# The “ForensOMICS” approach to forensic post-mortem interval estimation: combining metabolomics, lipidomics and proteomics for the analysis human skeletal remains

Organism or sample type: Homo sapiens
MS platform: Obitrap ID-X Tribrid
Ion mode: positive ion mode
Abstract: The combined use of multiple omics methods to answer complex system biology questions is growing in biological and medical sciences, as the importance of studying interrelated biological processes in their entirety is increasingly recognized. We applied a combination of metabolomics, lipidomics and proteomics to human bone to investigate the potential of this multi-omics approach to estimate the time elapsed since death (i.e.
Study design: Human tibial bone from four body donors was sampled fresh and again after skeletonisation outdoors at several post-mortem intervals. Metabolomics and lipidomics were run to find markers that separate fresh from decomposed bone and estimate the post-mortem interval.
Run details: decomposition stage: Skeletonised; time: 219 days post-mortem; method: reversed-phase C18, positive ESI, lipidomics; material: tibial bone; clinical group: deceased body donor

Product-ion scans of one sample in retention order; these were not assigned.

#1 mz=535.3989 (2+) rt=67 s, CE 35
103.5384 6
104.9671 8
109.4179 9
120.0207 9
133.0854 82
134.0892 10
145.3739 13
155.2727 10
173.4577 100
173.4671 29
177.1118 27
183.6048 14
188.1796 12
231.1845 15
255.7509 13
344.2855 13
417.6585 14
552.4869 15
568.3402 14
970.2380 14
1066.0226 14

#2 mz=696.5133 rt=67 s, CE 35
89.0593 100
264.3226 31
278.1735 31
473.8349 37
521.1186 40

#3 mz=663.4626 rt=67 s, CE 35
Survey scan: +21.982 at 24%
87.0831 7
247.1014 8
296.2253 7
327.0770 18
383.1404 23
404.2805 10
439.2029 32
495.2655 69
499.6082 8
551.3276 34
571.7653 8
607.3902 49
638.2767 8
663.4622 100

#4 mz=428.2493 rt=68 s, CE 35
89.0597 88
103.0385 79
122.0171 88
132.8939 87
154.8261 84
227.0291 89
243.1961 95
246.0406 86
284.0669 100
287.3142 85
314.7010 94

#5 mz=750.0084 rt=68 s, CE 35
89.0593 75
94.0836 41
129.0998 67
144.8348 52
152.9819 68
169.0544 71
349.3394 100
353.1124 84
448.3533 84
521.7129 92
727.0920 83

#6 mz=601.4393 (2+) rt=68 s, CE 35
117.3800 13
121.8577 13
130.6396 15
133.0855 70
134.0882 18
136.0351 19
147.3320 16
147.3417 14
147.3511 39
147.3612 68
147.3705 29
147.3793 16
147.3994 14
173.4573 100
173.4667 39
177.1118 22
182.2299 17
264.1737 19
297.5294 18
381.6587 22
416.2584 19
516.3431 21
1184.6141 25
1198.1344 21

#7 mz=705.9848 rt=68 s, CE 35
89.0599 100
133.0861 84
175.0436 59
186.9294 56
337.9815 66
451.5283 55
600.5748 62

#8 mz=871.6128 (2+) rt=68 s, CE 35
147.0014 7
153.6003 8
173.4552 54
173.4647 100
181.3824 10
188.8772 8
199.5318 8
202.8451 9
209.3582 8
248.8385 9
253.2370 10
267.6817 10
276.2810 11
314.6638 10
323.8174 10
379.1056 10
416.7336 10
542.7247 10
575.1437 12
951.0154 12
1249.1406 13
1638.5720 11

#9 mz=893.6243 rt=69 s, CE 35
103.0435 44
137.1309 60
148.8255 66
195.8942 86
208.8108 80
306.1848 89
349.9730 100
460.4860 94
490.2540 86
853.8105 90

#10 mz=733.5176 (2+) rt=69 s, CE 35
128.2319 8
173.4597 100
177.3565 9
181.5634 9
213.1203 10
422.6964 12
519.4374 11
539.8932 11
965.7753 13
1074.6302 12
1334.7253 13

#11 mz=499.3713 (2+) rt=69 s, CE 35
105.6125 10
106.0720 11
108.9551 12
114.5095 12
119.0060 11
124.1590 14
132.3601 13
133.0862 14
147.3412 29
147.3489 28
147.3605 68
147.3695 20
147.3803 19
147.5250 17
157.2089 14
164.9196 15
173.4547 24
173.4637 100
176.6535 15
186.0826 16
200.8933 18
202.6640 16
218.8206 21
226.9504 20
243.0277 16
284.1792 18
294.8776 28
313.4416 21
331.6861 18
362.8655 23
528.6021 22

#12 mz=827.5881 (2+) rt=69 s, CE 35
150.2019 6
154.8620 6
173.4581 100
173.4673 20
178.2834 6
215.0197 7
237.3173 8
324.9912 7
329.5318 8
472.5676 8
741.5305 8
919.5966 8
1268.0248 8

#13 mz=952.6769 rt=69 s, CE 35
98.9510 43
106.0509 53
109.0514 51
273.2870 92
278.2499 100
290.9139 83
310.9760 89

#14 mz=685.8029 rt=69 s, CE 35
89.0594 100
133.0856 46
143.8636 31
160.0002 32
177.1124 41
333.0226 28
424.3837 35
646.4374 30

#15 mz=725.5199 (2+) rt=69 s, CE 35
132.7204 6
133.0858 10
139.5321 7
149.6023 7
150.3206 6
173.4619 100
181.3993 7
257.0466 8
482.7019 9
574.2628 9
703.1034 9
704.2139 9
850.2662 10
1051.2646 9

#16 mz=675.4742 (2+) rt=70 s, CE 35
119.4188 6
120.1954 5
125.1544 6
133.0856 15
137.3248 6
142.6044 6
143.7078 7
157.0558 6
173.4617 100
193.0057 7
222.0993 9
226.2987 7
297.8301 7
309.0324 7
312.4850 9
526.9986 9
1080.6831 10

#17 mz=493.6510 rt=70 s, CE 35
89.0595 100
119.1023 64
132.9171 71
177.1119 72
196.0435 60
238.0390 72

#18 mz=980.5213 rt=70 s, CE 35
102.0497 50
152.9200 65
221.2527 95
227.1597 77
250.3138 85
296.1295 85
479.7270 93
609.4758 100

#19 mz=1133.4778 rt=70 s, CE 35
137.0096 71
147.8154 94
159.0441 77
171.0524 94
172.9241 88
174.2113 78
215.2089 85
250.1064 84
267.1458 87
300.9751 100
418.7367 88

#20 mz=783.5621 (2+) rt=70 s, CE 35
133.0855 29
150.8387 28
151.9718 25
153.9949 27
156.7363 26
162.5041 25
173.4561 81
173.4653 100
205.1036 32
208.9051 36
212.6379 33
216.4509 27
224.9766 34
245.5289 32
254.4097 30
277.2946 31
430.5200 31
454.7755 41
704.3495 32
735.4263 53
743.1887 50
894.5283 67
1521.0687 46

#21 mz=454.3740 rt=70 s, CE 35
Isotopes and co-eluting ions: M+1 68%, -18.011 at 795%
89.0595 100
133.0856 71
183.8789 50
194.8394 46
229.2495 46
440.5412 49
445.7596 50

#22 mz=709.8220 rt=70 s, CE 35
89.0600 100
92.8754 24
133.0867 61
164.9207 29
177.1132 34
206.8105 26
240.8559 24
292.7582 23
519.8384 29
664.4617 30

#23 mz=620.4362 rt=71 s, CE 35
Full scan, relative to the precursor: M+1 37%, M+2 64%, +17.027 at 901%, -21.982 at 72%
77.9861 8
87.0438 10
89.0594 23
90.1082 10
133.0858 21
202.1028 10
233.1900 19
272.9527 11
277.2158 19
320.7036 9
322.7768 10
381.1978 13
479.7565 11
491.2838 12
499.3481 10
603.4092 22
620.4402 100

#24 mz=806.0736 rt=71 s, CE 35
89.0593 100
90.0290 30
97.0992 30
106.0671 39
115.0207 39
127.8982 38
130.0155 43
132.1054 45
133.0854 85
152.8797 52
208.2375 49
255.2633 51
257.2055 66
266.7753 60
268.7930 63
314.7274 54
328.2259 51
378.9908 58
488.4275 69
578.2338 62
669.9756 66
710.2461 69

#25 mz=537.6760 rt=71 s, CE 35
83.8661 39
89.0199 44
89.0594 100
133.0853 62
234.2661 43
294.1650 49
493.2013 56

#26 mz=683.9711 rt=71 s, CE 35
89.0595 100
133.0852 60
177.1117 52
263.8530 50
296.9509 52
567.3035 69

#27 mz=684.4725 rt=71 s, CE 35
89.0594 100
107.1463 38
133.0856 80
149.9347 37
453.6520 35
667.5371 66

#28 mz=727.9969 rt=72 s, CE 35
89.0600 100
133.0862 64
188.1682 36
408.0800 37
589.0266 40

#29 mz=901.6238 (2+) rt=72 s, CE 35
166.0941 4
173.4597 100
178.2010 6
188.5880 5
197.6569 6
217.2393 5
1106.9709 7
1180.8936 5
1511.9196 7

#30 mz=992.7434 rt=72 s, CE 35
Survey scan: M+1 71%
112.9448 60
129.9869 79
164.0668 80
215.9667 83
457.1650 100
522.0693 92
541.7558 97

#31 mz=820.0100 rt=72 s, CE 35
89.0593 91
102.8685 28
102.8730 28
133.0857 100
389.2668 47
477.3731 53
674.8516 51
754.6134 51
769.4843 51

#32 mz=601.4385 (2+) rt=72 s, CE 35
133.0855 36
142.5482 8
173.4544 33
173.4639 100
177.1116 11
187.0810 10
203.2194 9
207.7673 9
221.1389 11
265.0678 11
283.9095 10
285.4767 11
316.5726 9
376.6716 11
451.6922 13
581.6780 11
698.0958 12
718.8889 12

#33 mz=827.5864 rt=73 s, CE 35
89.0594 68
98.9356 41
101.9712 45
156.9909 67
179.9670 69
190.8777 95
244.7491 76
327.4072 80
335.9511 78
357.0362 75
702.1808 96
798.9687 100
813.3909 87

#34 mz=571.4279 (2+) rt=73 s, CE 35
111.1067 5
117.0911 6
125.5148 6
133.0856 31
134.0890 8
155.8131 7
166.6514 9
173.4547 34
173.4643 100
177.1114 13
177.2454 7
184.6138 7
232.9077 10
264.5005 7
301.6528 8
368.8223 10
371.2277 13
373.2347 9
492.3291 9
555.4376 23
573.3641 20

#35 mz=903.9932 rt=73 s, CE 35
101.1189 65
102.8876 56
155.1791 64
194.7799 70
222.0034 74
249.8979 74
509.3004 100
581.3392 94
590.7321 89
780.2285 97

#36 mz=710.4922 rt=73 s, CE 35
87.0442 46
89.0599 100
102.0681 42
104.0830 42
133.0859 76
148.9049 38
180.2138 48
338.0541 40
341.2505 45
515.9841 43

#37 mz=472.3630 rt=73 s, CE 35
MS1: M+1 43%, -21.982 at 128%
70.0553 87
89.0595 100
92.9996 87
144.9677 89
250.0949 91
269.9502 83
314.2778 84
345.7371 86

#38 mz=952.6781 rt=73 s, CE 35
96.9736 50
110.0361 57
176.8990 94
243.8272 88
262.9095 87
272.9072 95
293.8853 97
419.9121 98
423.0485 100
948.4197 99

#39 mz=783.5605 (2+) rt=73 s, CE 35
133.0856 7
150.9775 7
173.4541 24
173.4636 100
207.9482 8
239.3380 10
264.2815 9
1179.8705 11

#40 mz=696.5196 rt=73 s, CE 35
89.0595 100
122.9308 46
127.0954 54
133.0858 96
133.8790 59
147.1280 44
295.0416 50
389.8239 41
646.7811 47
